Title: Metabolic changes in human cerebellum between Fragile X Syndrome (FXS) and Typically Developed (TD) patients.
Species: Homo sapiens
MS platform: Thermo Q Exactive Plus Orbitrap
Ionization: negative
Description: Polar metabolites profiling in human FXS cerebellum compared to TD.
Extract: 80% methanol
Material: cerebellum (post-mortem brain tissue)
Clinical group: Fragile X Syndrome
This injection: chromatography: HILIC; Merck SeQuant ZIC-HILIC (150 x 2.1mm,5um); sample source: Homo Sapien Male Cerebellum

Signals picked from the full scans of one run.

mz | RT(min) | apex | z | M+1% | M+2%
134.035 | 1.94 | 2.4e5 | - | - | -
186.078 | 1.94 | 2.3e5 | - | - | -
163.062 | 1.94 | 2.2e5 | - | - | -
118.040 | 1.94 | 2.1e5 | - | - | -
159.067 | 1.94 | 2.0e5 | - | - | -
150.066 | 1.94 | 2.0e5 | - | - | -
83.024 | 1.97 | 4.2e5 | - | - | -
117.927 | 1.97 | 2.6e5 | - | - | -
227.201 | 1.97 | 1.3e7 | 1 | 15 | 1
374.245 | 1.97 | 7.8e5 | 1 | 22 | 3
133.991 | 1.99 | 2.2e5 | - | - | -
219.175 | 2.02 | 5.9e5 | - | - | -
239.060 | 2.02 | 2.6e5 | - | - | -
117.927 | 2.06 | 2.6e5 | 1 | 10 | -
93.033 | 2.11 | 1.0e6 | - | - | -
107.035 | 2.11 | 5.6e5 | - | - | -
146.024 | 2.11 | 2.4e5 | - | - | -
209.094 | 2.14 | 2.9e5 | - | - | -
165.040 | 2.16 | 4.4e5 | - | - | -
143.107 | 2.21 | 4.0e5 | 1 | 9 | -
129.091 | 2.21 | 3.8e5 | - | - | -
83.024 | 2.24 | 2.8e5 | - | - | -
187.006 | 2.28 | 1.4e6 | 1 | 7 | 4
93.033 | 2.28 | 1.0e6 | - | - | -
94.979 | 2.28 | 2.7e5 | - | - | -
117.927 | 2.28 | 2.4e5 | - | - | -
129.091 | 2.31 | 4.3e5 | - | - | -
734.914 | 2.31 | 4.0e5 | 2 | 75 | -
242.176 | 2.31 | 2.0e5 | 1 | 11 | -
94.979 | 2.36 | 2.6e5 | - | - | -
129.091 | 2.38 | 4.1e5 | - | - | -
83.024 | 2.38 | 3.2e5 | - | - | -
107.035 | 2.41 | 4.3e5 | - | - | -
285.126 | 2.41 | 2.4e5 | 1 | 16 | -
229.155 | 2.41 | 2.4e5 | 1 | 12 | -
917.481 | 2.43 | 3.4e6 | 2 | 97 | -
931.496 | 2.43 | 1.3e6 | 2 | 100 | -
708.350 | 2.43 | 8.5e5 | 3 | 111 | -
717.693 | 2.43 | 3.3e5 | 3 | 115 | -
202.108 | 2.43 | 3.2e5 | - | - | -
926.486 | 2.43 | 3.2e5 | 2 | 115 | -
236.093 | 2.43 | 2.6e5 | 1 | 14 | -
93.033 | 2.46 | 9.9e5 | - | - | -
133.991 | 2.46 | 2.8e5 | - | - | -
94.979 | 2.50 | 2.5e5 | - | - | -
93.033 | 2.55 | 9.8e5 | - | - | -
146.024 | 2.55 | 2.5e5 | 1 | 14 | -
94.979 | 2.58 | 2.5e5 | - | - | -
106.040 | 2.60 | 1.9e6 | - | - | -
117.927 | 2.60 | 2.4e5 | - | - | -
80.964 | 2.63 | 2.6e5 | - | - | -
83.024 | 2.67 | 2.9e5 | - | - | -
89.023 | 2.67 | 2.4e5 | - | - | -
121.028 | 2.72 | 2.2e5 | - | - | -
129.091 | 2.75 | 3.9e5 | - | - | -
91.021 | 2.77 | 3.3e5 | - | - | -
83.024 | 2.82 | 5.4e5 | - | - | -
109.039 | 2.82 | 4.2e5 | - | - | -
106.040 | 2.87 | 1.9e6 | - | - | -
107.035 | 2.87 | 5.9e5 | 1 | 5 | -
132.056 | 2.87 | 3.8e5 | - | - | -
145.051 | 2.87 | 3.5e5 | - | - | -
91.029 | 2.87 | 2.1e5 | - | - | -
129.091 | 2.89 | 3.8e5 | - | - | -
117.927 | 2.89 | 2.5e5 | - | - | -
93.033 | 2.94 | 1.0e6 | - | - | -
91.021 | 2.99 | 2.5e5 | - | - | -
145.051 | 3.02 | 3.0e5 | - | - | -
129.091 | 3.04 | 4.2e5 | - | - | -
190.054 | 3.07 | 5.7e5 | - | - | -
94.979 | 3.07 | 2.7e5 | - | - | -
117.927 | 3.07 | 2.4e5 | - | - | -
94.979 | 3.14 | 2.5e5 | - | - | -
106.040 | 3.16 | 1.3e6 | - | - | -
93.033 | 3.16 | 1.1e6 | - | - | -
121.028 | 3.19 | 3.3e5 | 1 | 9 | -
129.091 | 3.21 | 4.0e5 | - | - | -
94.979 | 3.29 | 2.6e5 | - | - | -
80.964 | 3.29 | 2.5e5 | - | - | -
93.033 | 3.31 | 1.0e6 | - | - | -
134.894 | 3.33 | 2.4e5 | - | - | -
129.091 | 3.38 | 3.9e5 | - | - | -
117.927 | 3.38 | 2.4e5 | - | - | -
230.013 | 3.39 | 2.4e5 | 1 | 9 | 6
80.964 | 3.48 | 2.3e5 | - | - | -
106.040 | 3.50 | 1.4e6 | - | - | -
107.035 | 3.50 | 4.5e5 | - | - | -
183.065 | 3.53 | 5.8e5 | 1 | 11 | -
129.091 | 3.53 | 4.3e5 | - | - | -
83.024 | 3.53 | 2.3e5 | - | - | -
117.927 | 3.55 | 2.5e5 | - | - | -
83.024 | 3.60 | 4.9e5 | - | - | -
80.964 | 3.60 | 2.5e5 | - | - | -
106.040 | 3.63 | 1.9e6 | - | - | -
107.035 | 3.63 | 6.1e5 | - | - | -
132.056 | 3.63 | 3.9e5 | 1 | 7 | -
145.051 | 3.63 | 3.3e5 | - | - | -
93.033 | 3.65 | 1.0e6 | - | - | -
94.979 | 3.68 | 2.8e5 | - | - | -
106.040 | 3.70 | 1.3e6 | - | - | -
93.033 | 3.75 | 1.0e6 | - | - | -
121.028 | 3.75 | 2.0e5 | - | - | -
129.091 | 3.77 | 4.4e5 | - | - | -
94.979 | 3.77 | 2.8e5 | - | - | -
83.024 | 3.80 | 3.7e5 | - | - | -
94.979 | 3.85 | 2.7e5 | - | - | -
132.056 | 3.87 | 3.0e5 | - | - | -
111.019 | 3.92 | 2.9e5 | - | - | -
117.927 | 3.92 | 2.8e5 | - | - | -
111.019 | 3.99 | 6.6e5 | 1 | 6 | -
129.091 | 4.02 | 4.0e5 | - | - | -
187.108 | 4.02 | 2.4e5 | 1 | 10 | -
94.979 | 4.14 | 3.0e5 | - | - | -
103.039 | 4.16 | 6.5e5 | 1 | 6 | 25
106.040 | 4.19 | 2.7e6 | - | - | -
107.035 | 4.19 | 9.4e5 | - | - | -
132.056 | 4.19 | 5.7e5 | - | - | -
145.051 | 4.19 | 5.4e5 | 1 | 9 | -
83.024 | 4.19 | 5.2e5 | - | - | -
129.091 | 4.19 | 3.7e5 | - | - | -
131.035 | 4.19 | 2.7e5 | - | - | -
134.035 | 4.19 | 2.3e5 | - | - | -
136.051 | 4.19 | 2.0e5 | - | - | -
130.040 | 4.19 | 2.0e5 | - | - | -
121.028 | 4.19 | 2.0e5 | 1 | 7 | -
217.119 | 4.24 | 2.7e5 | - | - | -
80.964 | 4.24 | 2.6e5 | - | - | -
117.927 | 4.26 | 3.0e5 | - | - | -
93.033 | 4.29 | 1.1e6 | - | - | -
166.053 | 4.31 | 1.5e6 | - | - | -
80.964 | 4.31 | 2.7e5 | - | - | -
93.033 | 4.36 | 1.1e6 | - | - | -
83.024 | 4.46 | 4.6e5 | - | - | -
117.927 | 4.46 | 3.4e5 | - | - | -
94.979 | 4.46 | 3.3e5 | - | - | -
218.103 | 4.48 | 1.1e6 | 1 | 10 | -
107.035 | 4.48 | 6.2e5 | - | - | -
146.024 | 4.48 | 2.4e5 | - | - | -
93.033 | 4.53 | 1.0e6 | - | - | -
318.029 | 4.53 | 2.2e5 | 1 | 13 | -
121.028 | 4.53 | 2.0e5 | - | - | -
129.091 | 4.55 | 4.4e5 | - | - | -
94.979 | 4.55 | 3.5e5 | - | - | -
112.050 | 4.65 | 1.2e6 | 1 | 4 | 1
94.979 | 4.65 | 3.7e5 | 1 | 10 | -
93.033 | 4.67 | 1.0e6 | - | - | -
115.075 | 4.67 | 4.1e5 | - | - | -
117.927 | 4.67 | 3.7e5 | - | - | -
107.035 | 4.70 | 9.8e5 | - | - | -
157.051 | 4.70 | 2.3e5 | - | - | -
120.056 | 4.70 | 2.2e5 | - | - | -
130.040 | 4.70 | 2.1e5 | - | - | -
148.051 | 4.70 | 2.1e5 | - | - | -
91.029 | 4.72 | 2.7e5 | - | - | -
84.008 | 4.72 | 2.0e5 | - | - | -
106.040 | 4.77 | 2.8e6 | 1 | 6 | 2
109.039 | 4.77 | 6.2e5 | 1 | 7 | -
145.051 | 4.77 | 6.1e5 | - | - | -
132.056 | 4.77 | 6.1e5 | - | - | -
131.035 | 4.77 | 2.9e5 | - | - | -
133.991 | 4.77 | 2.9e5 | - | - | -
148.051 | 4.77 | 2.8e5 | - | - | -
163.062 | 4.77 | 2.4e5 | - | - | -
82.028 | 4.77 | 2.3e5 | - | - | -
134.035 | 4.77 | 2.2e5 | - | - | -
92.024 | 4.77 | 2.1e5 | - | - | -
306.058 | 4.80 | 1.6e6 | 1 | 10 | 2
111.019 | 4.80 | 1.0e6 | - | - | -
94.979 | 4.80 | 3.9e5 | - | - | -
164.071 | 4.82 | 1.9e6 | 1 | 10 | -
243.062 | 4.82 | 8.7e5 | 1 | 10 | -
146.024 | 4.82 | 2.4e5 | - | - | -
360.998 | 4.82 | 3.4e5 | 1 | 18 | 2
129.091 | 4.87 | 4.3e5 | - | - | -
103.039 | 4.87 | 2.5e5 | - | - | -
84.008 | 4.87 | 2.0e5 | - | - | -
106.040 | 4.97 | 2.4e6 | 1 | 5 | 1
107.035 | 4.97 | 7.9e5 | 1 | 4 | -
132.056 | 4.97 | 5.1e5 | 1 | 9 | -
83.024 | 4.97 | 4.7e5 | - | - | -
145.051 | 4.97 | 4.4e5 | 1 | 8 | -
94.979 | 4.97 | 4.0e5 | - | - | -
91.029 | 4.97 | 2.3e5 | - | - | -
171.067 | 4.97 | 2.1e5 | - | - | -
89.023 | 5.02 | 1.5e6 | - | - | -
94.979 | 5.09 | 4.2e5 | - | - | -
117.927 | 5.09 | 4.0e5 | - | - | -
91.039 | 5.09 | 3.1e5 | - | - | -
80.964 | 5.09 | 2.5e5 | - | - | -
89.023 | 5.11 | 1.8e7 | 1 | 7 | -
135.030 | 5.11 | 3.7e6 | 1 | 6 | -
234.956 | 5.11 | 7.5e5 | - | - | -
157.012 | 5.11 | 3.3e5 | - | - | -
293.052 | 5.12 | 2.0e5 | 1 | 15 | -
106.040 | 5.16 | 1.9e6 | - | - | -
92.024 | 5.16 | 2.2e5 | - | - | -
93.033 | 5.18 | 1.0e6 | - | - | -
117.927 | 5.21 | 4.2e5 | - | - | -
134.894 | 5.21 | 4.0e5 | - | - | -
89.023 | 5.23 | 4.8e7 | 1 | 0 | 1
